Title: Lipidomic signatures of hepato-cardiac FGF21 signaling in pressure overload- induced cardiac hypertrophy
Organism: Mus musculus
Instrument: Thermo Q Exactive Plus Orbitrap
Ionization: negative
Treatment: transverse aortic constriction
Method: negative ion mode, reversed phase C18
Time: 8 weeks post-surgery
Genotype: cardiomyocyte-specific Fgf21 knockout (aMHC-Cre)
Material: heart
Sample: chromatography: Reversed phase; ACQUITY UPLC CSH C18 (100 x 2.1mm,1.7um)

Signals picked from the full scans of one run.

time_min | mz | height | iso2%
12.63 | 609.5578 | 2.4e5 | -
12.63 | 473.2828 | 1.3e5 | -
12.63 | 222.9994 | 7.9e4 | -
12.63 | 332.9984 | 6.7e4 | -
12.65 | 951.5060 | 3.2e5 | -
12.65 | 210.8478 | 9.3e4 | -
12.65 | 726.6456 | 6.8e4 | -
12.65 | 295.0012 | 6.5e4 | -
12.66 | 163.8865 | 1.8e5 | -
12.66 | 806.5899 | 8.9e4 | -
12.66 | 176.8583 | 8.3e4 | -
12.66 | 483.0086 | 6.1e4 | -
12.67 | 844.5962 | 1.3e5 | -
12.67 | 871.5674 | 8.5e4 | -
12.67 | 513.0189 | 6.0e4 | -
12.69 | 330.8576 | 3.3e5 | -
12.71 | 178.8577 | 2.0e5 | -
12.71 | 839.6195 | 1.4e5 | -
12.72 | 242.8234 | 4.3e5 | -
12.72 | 304.8661 | 1.3e5 | -
12.73 | 258.9008 | 3.2e5 | -
12.76 | 218.8772 | 1.6e5 | -
12.76 | 298.8673 | 9.1e4 | -
12.77 | 230.9879 | 6.5e4 | -
12.78 | 376.8360 | 7.4e4 | -
12.80 | 182.9183 | 7.1e4 | -
12.82 | 157.8841 | 1.7e5 | -
12.84 | 301.8664 | 8.5e4 | -
12.86 | 624.5577 | 1.6e5 | -
12.86 | 218.8772 | 1.2e5 | -
12.86 | 206.9719 | 7.0e4 | -
12.87 | 1263.8312 | 7.0e4 | -
12.90 | 176.8581 | 6.5e4 | -
12.91 | 178.8577 | 1.5e5 | -
12.92 | 209.8798 | 8.0e4 | -
12.93 | 236.8414 | 1.0e5 | -
12.93 | 197.8513 | 9.0e4 | -
12.94 | 341.8847 | 1.5e5 | -
12.94 | 218.8772 | 1.3e5 | -
12.94 | 195.8543 | 8.1e4 | -
12.96 | 219.8747 | 2.2e5 | -
12.96 | 212.9973 | 6.0e4 | -
13.00 | 792.6133 | 2.2e5 | -
13.00 | 656.5844 | 1.5e5 | -
13.01 | 171.8842 | 3.5e5 | -
13.01 | 152.9101 | 9.2e4 | -
13.01 | 176.8580 | 7.8e4 | -
13.02 | 173.8813 | 1.1e5 | -
13.02 | 262.9951 | 8.4e4 | -
13.02 | 369.0363 | 7.1e4 | -
13.02 | 197.9056 | 7.0e4 | -
13.02 | 246.9012 | 6.1e4 | -
13.02 | 363.0093 | 6.1e4 | -
13.04 | 246.8948 | 1.4e5 | -
13.04 | 793.6168 | 1.1e5 | -
13.04 | 247.8988 | 6.8e4 | -
13.04 | 1186.7395 | 6.7e4 | -
13.04 | 615.0460 | 6.0e4 | -
13.05 | 325.1809 | 2.2e5 | 21
13.05 | 161.9124 | 1.4e5 | -
13.05 | 201.8790 | 1.3e5 | -
13.05 | 203.8774 | 1.2e5 | -
13.05 | 218.8774 | 1.1e5 | -
13.05 | 192.8554 | 1.0e5 | -
13.05 | 177.9074 | 6.3e4 | -
13.07 | 245.9031 | 1.9e5 | -
13.07 | 293.1795 | 1.2e5 | -
13.07 | 830.6097 | 6.8e4 | -
13.07 | 315.0077 | 6.5e4 | -
13.08 | 832.6088 | 3.3e5 | -
13.08 | 818.6291 | 2.2e5 | -
13.08 | 207.8777 | 2.0e5 | -
13.08 | 204.8781 | 1.3e5 | -
13.08 | 803.6294 | 8.4e4 | -
13.08 | 341.1961 | 6.8e4 | -
13.08 | 593.0436 | 6.4e4 | -
13.09 | 878.5927 | 1.8e5 | -
13.09 | 205.8770 | 1.4e5 | -
13.09 | 190.8583 | 1.3e5 | -
13.09 | 790.5403 | 1.2e5 | -
13.09 | 249.8918 | 1.2e5 | -
13.09 | 193.9258 | 1.1e5 | -
13.11 | 814.6426 | 2.3e5 | -
13.11 | 820.5876 | 1.6e5 | -
13.11 | 179.8560 | 6.9e4 | -
13.11 | 868.6448 | 3.1e5 | -
13.11 | 758.5714 | 2.9e5 | -
13.11 | 667.5639 | 2.7e5 | -
13.11 | 178.8577 | 2.7e5 | -
13.11 | 872.6847 | 2.5e5 | -
13.11 | 819.6615 | 1.4e5 | -
13.11 | 833.6121 | 1.4e5 | -
13.11 | 872.6399 | 1.0e5 | -
13.11 | 828.4861 | 7.7e4 | -
13.11 | 842.6289 | 7.1e4 | -
13.13 | 846.6685 | 3.4e5 | -
13.13 | 176.8582 | 1.6e5 | -
13.13 | 894.6606 | 1.5e5 | -
13.13 | 210.8478 | 1.4e5 | -
13.13 | 850.5614 | 1.1e5 | -
13.13 | 353.0246 | 7.8e4 | -
13.13 | 583.0397 | 7.4e4 | -
13.13 | 565.0121 | 6.9e4 | -
13.13 | 230.9881 | 6.8e4 | -
13.13 | 609.0385 | 6.7e4 | -
13.16 | 473.2828 | 2.5e5 | -
13.16 | 154.9913 | 8.9e4 | -
13.16 | 184.0969 | 6.5e4 | -
13.16 | 601.0306 | 6.3e4 | -
13.19 | 971.6524 | 4.0e5 | -
13.19 | 934.6556 | 2.8e5 | -
13.19 | 709.6469 | 2.6e5 | -
13.19 | 1006.6059 | 2.4e5 | -
13.19 | 904.5169 | 1.8e5 | -
13.19 | 701.5844 | 1.7e5 | -
13.19 | 830.6084 | 1.7e5 | -
13.19 | 760.5855 | 1.4e5 | -
13.19 | 233.0039 | 1.2e5 | -
13.19 | 1024.8889 | 9.9e4 | -
13.19 | 399.0101 | 8.3e4 | -
13.19 | 575.0339 | 7.3e4 | -
13.19 | 299.0146 | 7.2e4 | -
13.19 | 689.0631 | 7.1e4 | -
13.19 | 541.0506 | 6.8e4 | -
13.19 | 659.0355 | 6.8e4 | -
13.19 | 515.0518 | 6.6e4 | -
13.19 | 633.0373 | 6.5e4 | -
13.19 | 381.0199 | 6.1e4 | -
13.19 | 731.0356 | 6.0e4 | -
13.20 | 839.6195 | 3.9e5 | -
13.20 | 626.5479 | 3.6e5 | -
13.20 | 1141.8440 | 3.3e5 | 59
13.20 | 979.5915 | 3.0e5 | -
13.20 | 598.5168 | 2.2e5 | -
13.20 | 718.5750 | 2.0e5 | -
13.20 | 735.5817 | 1.8e5 | -
13.20 | 815.5625 | 1.3e5 | -
13.20 | 743.5949 | 1.0e5 | -
13.20 | 265.0105 | 9.9e4 | -
13.20 | 774.5453 | 8.6e4 | -
13.20 | 721.0689 | 8.5e4 | -
13.20 | 159.9776 | 8.3e4 | -
13.20 | 275.1403 | 7.7e4 | -
13.20 | 491.0158 | 7.1e4 | -
13.20 | 206.9878 | 6.5e4 | -
13.20 | 268.9857 | 6.2e4 | -
13.23 | 899.6473 | 3.2e5 | -
13.23 | 844.6436 | 3.1e5 | -
13.23 | 481.3327 | 1.5e5 | -
13.23 | 474.2860 | 1.3e5 | -
13.23 | 723.5356 | 1.2e5 | -
13.23 | 870.6598 | 1.1e5 | -
13.23 | 1007.8971 | 1.1e5 | -
13.23 | 653.0442 | 6.3e4 | -
13.24 | 695.5044 | 9.4e4 | -
13.24 | 854.5920 | 9.4e4 | -
13.24 | 527.0347 | 9.4e4 | -
13.24 | 701.0449 | 9.3e4 | -
13.24 | 225.1239 | 8.4e4 | -
13.24 | 649.0695 | 7.9e4 | -
13.24 | 207.0043 | 7.9e4 | -
13.24 | 851.5643 | 6.6e4 | -
13.24 | 214.0978 | 6.5e4 | -
13.24 | 547.0580 | 6.4e4 | -
13.24 | 575.0527 | 6.1e4 | -
13.25 | 245.0040 | 9.3e4 | -
13.25 | 537.0390 | 7.3e4 | -
13.25 | 431.0160 | 6.8e4 | -
13.25 | 182.9864 | 6.8e4 | -
13.25 | 647.0525 | 6.0e4 | -
13.25 | 635.0539 | 6.0e4 | -
13.26 | 851.6136 | 1.0e5 | -
13.26 | 419.0330 | 9.6e4 | -
13.26 | 349.0134 | 7.9e4 | -
13.26 | 252.9903 | 6.1e4 | -
13.28 | 210.8479 | 2.7e5 | -
13.28 | 176.8583 | 2.5e5 | -
13.28 | 150.8882 | 2.4e5 | -
13.28 | 819.4118 | 2.1e5 | -
13.28 | 877.6294 | 2.0e5 | -
13.28 | 373.0109 | 1.1e5 | -
13.28 | 152.8853 | 1.0e5 | -
13.28 | 211.8462 | 8.9e4 | -
13.28 | 253.1193 | 8.7e4 | -
13.28 | 315.0077 | 8.7e4 | -
13.28 | 224.9979 | 8.1e4 | -
13.28 | 543.0464 | 7.8e4 | -
13.28 | 413.0259 | 7.1e4 | -
13.28 | 589.0316 | 7.1e4 | -
13.28 | 643.0407 | 7.0e4 | -
13.28 | 547.0216 | 6.9e4 | -
13.28 | 317.0059 | 6.8e4 | -
13.28 | 539.0348 | 6.8e4 | -
13.28 | 850.6101 | 6.8e4 | -
13.28 | 609.0384 | 6.6e4 | -
13.29 | 854.5022 | 2.2e5 | -
13.29 | 214.8507 | 2.0e5 | -
13.29 | 211.8492 | 1.7e5 | -
13.29 | 883.6919 | 1.5e5 | -
13.29 | 212.8450 | 1.3e5 | -
